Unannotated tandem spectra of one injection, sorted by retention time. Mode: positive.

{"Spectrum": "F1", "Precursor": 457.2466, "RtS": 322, "mz": [82.9427, 173.0242, 215.0164, 229.2130, 244.1327, 245.1215, 245.2174, 247.0518, 267.1160, 285.2125, 285.2424, 286.1254, 286.2467, 314.1857, 322.6556, 339.0702, 352.2885, 360.2264, 365.2081, 413.0347, 417.0133, 421.2348, 422.2320, 439.2632, 455.1820], "intensity": [13, 15, 15, 17, 24, 14, 13, 9, 11, 6, 100, 15, 31, 14, 19, 6, 14, 16, 21, 9, 18, 8, 5, 4, 9]}

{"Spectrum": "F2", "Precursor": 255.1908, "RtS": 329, "mz": [86.0689, 164.0774, 179.1450, 181.0852, 209.1907, 228.9386, 228.9738, 236.9890, 252.8854, 255.1886], "intensity": [11, 8, 8, 4, 7, 12, 8, 6, 7, 100]}

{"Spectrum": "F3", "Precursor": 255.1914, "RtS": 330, "mz": [139.1123, 173.0989, 177.1571, 197.1295, 230.9878, 237.2206, 240.0785, 255.1891], "intensity": [7, 8, 9, 8, 9, 4, 6, 100]}

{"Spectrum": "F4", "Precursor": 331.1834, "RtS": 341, "mz": [97.0639, 163.1427, 169.1332, 233.1282, 237.2176, 250.0626, 266.1831, 276.1562, 287.0829, 307.0496, 310.1419, 328.0802, 329.1325, 331.1867], "intensity": [10, 8, 7, 6, 5, 9, 8, 8, 8, 12, 7, 9, 8, 100]}

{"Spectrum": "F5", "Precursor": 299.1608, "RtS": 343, "mz": [155.1034, 178.0047, 219.1366, 239.2467, 242.1052, 257.2219, 257.2347, 297.1700, 297.2439], "intensity": [100, 83, 94, 81, 35, 67, 71, 71, 54]}

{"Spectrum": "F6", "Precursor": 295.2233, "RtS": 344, "mz": [111.0822, 165.0466, 167.0393, 179.1005, 191.1443, 193.1267, 197.1326, 211.2060, 221.1168, 222.1187, 223.0897, 225.8938, 235.1044, 235.1702, 248.1764, 277.1312, 277.1727, 293.1780], "intensity": [11, 14, 11, 12, 14, 9, 21, 14, 100, 26, 5, 4, 13, 16, 14, 12, 37, 8]}

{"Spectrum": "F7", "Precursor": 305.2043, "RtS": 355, "mz": [91.0544, 113.0602, 186.0684, 203.0867, 212.2480, 213.2389, 303.1793, 305.2019], "intensity": [17, 23, 30, 31, 21, 5, 16, 100]}

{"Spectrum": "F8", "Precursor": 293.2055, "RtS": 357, "mz": [169.1187, 203.0190, 221.1069, 265.1157, 275.2272, 293.2022], "intensity": [11, 11, 17, 11, 17, 100]}

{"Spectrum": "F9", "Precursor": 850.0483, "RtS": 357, "mz": [209.9342, 211.1451, 228.9081, 229.1526, 231.9054, 233.9092, 243.1081, 245.9247, 247.9343, 299.9256, 319.9254, 324.8724, 339.9146, 348.9630, 359.9453, 370.9698, 373.1692, 386.1834, 408.9932, 414.9838, 452.9552, 462.1505, 491.9786, 502.8961, 503.0209, 564.0219, 597.0703, 623.0087, 666.6934, 675.9844, 695.9597, 781.2079, 807.9189, 807.9931, 809.0103, 847.9276], "intensity": [12, 12, 15, 14, 14, 9, 17, 14, 17, 10, 10, 9, 10, 13, 17, 10, 11, 9, 14, 9, 17, 10, 11, 9, 11, 12, 12, 9, 13, 32, 10, 11, 44, 100, 44, 19]}

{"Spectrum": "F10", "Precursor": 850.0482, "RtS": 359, "mz": [199.1581, 212.1563, 232.9026, 245.9368, 248.9166, 284.8814, 297.9197, 297.9626, 319.9343, 348.9667, 355.1090, 369.9680, 375.1743, 379.0338, 391.9105, 412.9074, 440.9675, 451.0761, 456.9503, 473.0194, 565.0195, 583.9785, 653.1318, 663.8109, 676.0084, 676.9838, 717.2813, 807.8268, 807.9244, 808.0029, 808.1840, 808.7637, 808.9933, 809.1298, 810.0304, 850.0474], "intensity": [7, 11, 7, 6, 6, 10, 6, 8, 6, 6, 6, 6, 6, 7, 6, 6, 6, 7, 7, 6, 6, 11, 6, 6, 7, 6, 6, 20, 8, 100, 6, 7, 19, 8, 12, 56]}

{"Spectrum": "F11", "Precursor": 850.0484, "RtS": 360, "mz": [164.9592, 175.9844, 227.9306, 246.9246, 247.9101, 247.9339, 256.8903, 269.8965, 308.9310, 309.9743, 318.8671, 319.9385, 326.2066, 329.9753, 353.1974, 357.9590, 360.9069, 405.6596, 441.9900, 451.9569, 471.9575, 472.9301, 481.8998, 481.9927, 523.9625, 543.9531, 544.8920, 675.9586, 675.9883, 676.9773, 727.8766, 807.9997, 808.9994, 810.0319, 823.0645, 850.0391], "intensity": [8, 18, 9, 7, 10, 9, 8, 7, 8, 9, 6, 11, 7, 8, 7, 7, 11, 6, 6, 13, 8, 7, 7, 11, 12, 8, 8, 12, 11, 15, 9, 100, 28, 19, 7, 49]}

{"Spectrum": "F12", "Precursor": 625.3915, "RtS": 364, "mz": [227.9250, 229.9048, 230.1186, 237.1230, 245.9349, 257.0910, 259.1073, 276.1213, 281.2726, 287.1477, 290.8982, 295.2208, 304.9092, 331.9608, 332.8024, 341.1673, 349.9058, 360.1760, 399.1471, 413.9615, 415.9636, 454.2422, 468.2427, 475.9935, 497.1810, 539.1210, 540.0095, 605.4075, 621.9370, 622.0351, 623.0101, 625.3926], "intensity": [4, 5, 8, 6, 2, 10, 7, 6, 6, 4, 6, 6, 11, 4, 4, 9, 5, 5, 7, 6, 5, 6, 4, 6, 3, 5, 2, 6, 8, 42, 15, 100]}

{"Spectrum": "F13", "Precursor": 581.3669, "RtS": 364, "mz": [142.0879, 164.9367, 177.0994, 200.1085, 212.2321, 243.1095, 263.1336, 293.1975, 326.1198, 330.8839, 355.0884, 371.1468, 420.4174, 464.2301, 581.3755], "intensity": [18, 23, 16, 15, 9, 9, 10, 12, 11, 3, 14, 12, 6, 9, 100]}

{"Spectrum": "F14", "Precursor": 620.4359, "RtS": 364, "mz": [98.9191, 165.0945, 167.9383, 211.0314, 214.0008, 229.9090, 230.0706, 230.9210, 234.1301, 243.9467, 245.1102, 247.9326, 254.9337, 266.9202, 271.1542, 277.1953, 287.9442, 288.9231, 291.9538, 329.8234, 331.9560, 338.0673, 352.9420, 352.9637, 373.9596, 375.1418, 391.9729, 392.0262, 411.9252, 413.9745, 460.3622, 477.0053, 517.2169, 539.9264, 540.0014, 620.4327], "intensity": [22, 43, 26, 25, 40, 18, 20, 20, 27, 18, 19, 31, 14, 25, 26, 58, 21, 22, 33, 26, 16, 17, 33, 23, 27, 13, 27, 20, 17, 15, 19, 17, 19, 24, 71, 100]}

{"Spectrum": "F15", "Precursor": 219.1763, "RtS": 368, "mz": [136.8824, 137.0602, 159.1153, 161.0941, 163.1126, 189.1276, 196.9288, 213.9850, 215.9360, 219.1756], "intensity": [7, 22, 35, 32, 30, 19, 26, 36, 21, 100]}

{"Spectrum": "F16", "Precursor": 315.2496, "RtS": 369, "mz": [93.0619, 95.0863, 123.0879, 127.1516, 135.1184, 137.1335, 153.0408, 201.1608, 251.0781, 254.1158, 268.0015, 276.7712, 285.1238, 288.8744, 296.2046, 313.2029, 315.2517], "intensity": [21, 23, 13, 18, 20, 25, 19, 22, 7, 15, 11, 12, 12, 19, 12, 12, 100]}

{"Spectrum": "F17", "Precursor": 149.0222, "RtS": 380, "mz": [120.0899, 149.0232], "intensity": [16, 100]}

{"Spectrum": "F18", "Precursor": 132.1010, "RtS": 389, "mz": [86.0767, 86.1005, 132.0982], "intensity": [13, 39, 100]}

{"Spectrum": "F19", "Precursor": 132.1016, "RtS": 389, "mz": [86.0964, 132.1024], "intensity": [22, 100]}

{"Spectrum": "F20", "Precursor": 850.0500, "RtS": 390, "mz": [212.9814, 239.0864, 246.9150, 266.9265, 292.9152, 293.9671, 300.0029, 319.9029, 321.2478, 340.9296, 350.7760, 359.9184, 386.3345, 424.3161, 431.9371, 441.9923, 461.0009, 558.1329, 560.9620, 563.9674, 583.8920, 583.9481, 615.0247, 625.0099, 655.9849, 656.3871, 675.9763, 677.9636, 708.8370, 731.3401, 793.4080, 807.9982, 809.0074, 809.9816, 848.2601, 850.0417], "intensity": [5, 5, 5, 7, 6, 5, 9, 5, 4, 5, 7, 6, 6, 4, 4, 5, 4, 8, 5, 9, 4, 4, 4, 4, 9, 9, 17, 4, 7, 7, 4, 100, 22, 7, 5, 50]}

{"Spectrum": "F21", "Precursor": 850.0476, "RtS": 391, "mz": [153.9858, 217.0046, 230.1181, 232.9238, 238.0149, 245.9454, 247.9190, 273.9177, 296.0318, 320.9226, 322.8326, 328.9760, 339.9118, 341.9139, 359.9446, 411.9315, 429.9584, 432.9666, 442.0076, 444.1419, 451.9241, 460.0031, 460.9650, 471.8881, 471.9633, 543.9521, 547.2712, 563.9632, 663.2021, 675.9538, 675.9863, 693.9993, 695.9888, 807.8497, 807.9959, 809.0107], "intensity": [16, 18, 19, 9, 14, 24, 9, 11, 12, 11, 12, 12, 12, 16, 9, 24, 11, 10, 12, 23, 9, 9, 9, 15, 18, 14, 10, 14, 13, 22, 48, 9, 11, 43, 100, 36]}

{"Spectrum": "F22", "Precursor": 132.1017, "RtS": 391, "mz": [86.0960, 132.1002], "intensity": [11, 100]}

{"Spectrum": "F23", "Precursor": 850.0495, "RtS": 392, "mz": [175.9896, 230.0981, 236.9575, 245.9377, 248.9150, 266.9238, 309.9763, 315.9501, 319.9305, 320.9004, 332.7734, 410.2226, 411.9279, 423.3170, 431.9514, 432.9475, 451.9250, 476.9773, 527.2783, 542.3279, 543.9640, 557.2665, 564.9779, 583.9645, 622.2354, 635.9936, 639.8457, 675.9839, 793.0844, 807.8762, 807.9259, 808.0028, 808.9918, 809.0507, 809.9975, 850.0380], "intensity": [8, 9, 18, 10, 10, 8, 6, 11, 16, 9, 8, 7, 7, 8, 7, 6, 6, 7, 6, 7, 8, 7, 7, 11, 8, 10, 8, 16, 9, 13, 14, 100, 25, 11, 8, 42]}

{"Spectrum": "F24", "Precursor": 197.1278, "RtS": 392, "mz": [91.0545, 95.0880, 98.0589, 169.1288, 179.1166, 197.1248], "intensity": [6, 7, 7, 13, 5, 100]}

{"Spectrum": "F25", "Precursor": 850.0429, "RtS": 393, "mz": [227.9176, 228.9117, 238.9514, 245.9210, 246.8970, 247.9315, 248.9183, 249.9038, 276.8591, 299.9288, 306.8401, 318.9098, 328.0010, 342.9415, 345.2503, 368.9784, 391.9507, 395.1654, 432.0491, 451.9469, 550.2316, 553.1822, 563.9564, 583.0159, 591.1484, 596.0492, 656.0280, 656.0596, 675.9454, 704.9512, 719.1992, 803.8690, 807.9998, 808.8384, 808.9309, 809.0039], "intensity": [5, 7, 5, 6, 7, 5, 4, 5, 8, 8, 5, 6, 5, 6, 5, 6, 8, 9, 5, 9, 6, 5, 7, 4, 5, 4, 6, 5, 6, 4, 5, 7, 100, 7, 6, 12]}

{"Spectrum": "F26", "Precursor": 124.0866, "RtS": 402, "mz": [123.0424, 123.0866, 123.9246, 124.0867], "intensity": [21, 43, 16, 100]}

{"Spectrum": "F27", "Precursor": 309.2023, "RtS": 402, "mz": [179.1138, 229.0726, 249.1759, 257.1799, 265.9417, 275.2126, 307.2908, 309.2037], "intensity": [12, 22, 15, 15, 10, 10, 13, 100]}

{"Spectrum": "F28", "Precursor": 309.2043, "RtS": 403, "mz": [136.1158, 172.0168, 211.1453, 221.0756, 221.1533, 249.1746, 250.1822, 250.2293, 251.0452, 255.1074, 307.1929, 309.2060], "intensity": [13, 16, 7, 15, 15, 41, 12, 29, 25, 5, 14, 100]}

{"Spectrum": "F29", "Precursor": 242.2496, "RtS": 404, "mz": [83.0876, 127.1446, 141.1674, 173.0948, 196.0806, 225.1200], "intensity": [100, 76, 100, 48, 67, 47]}

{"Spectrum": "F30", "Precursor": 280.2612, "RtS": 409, "mz": [81.0747, 97.1003, 105.0766, 109.0886, 111.1218, 121.0968, 123.1135, 137.0153, 149.0223, 161.1319, 165.1332, 177.1593, 179.1804, 233.9516, 238.2453, 245.2296, 245.7930, 246.2221, 263.2267, 264.0008, 264.1906, 264.2273], "intensity": [32, 32, 38, 27, 29, 42, 38, 24, 29, 64, 43, 31, 78, 32, 36, 100, 10, 22, 16, 7, 38, 32]}

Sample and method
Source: Staphylococcus saprophyticus
Mass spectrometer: maXis
Extract: methanol
Setting: healthy human skin isolate
Material: bacterial culture supernatant extract
Medium: Tryptic Soy Broth
Project: Staphylococcus healthy skin isolates
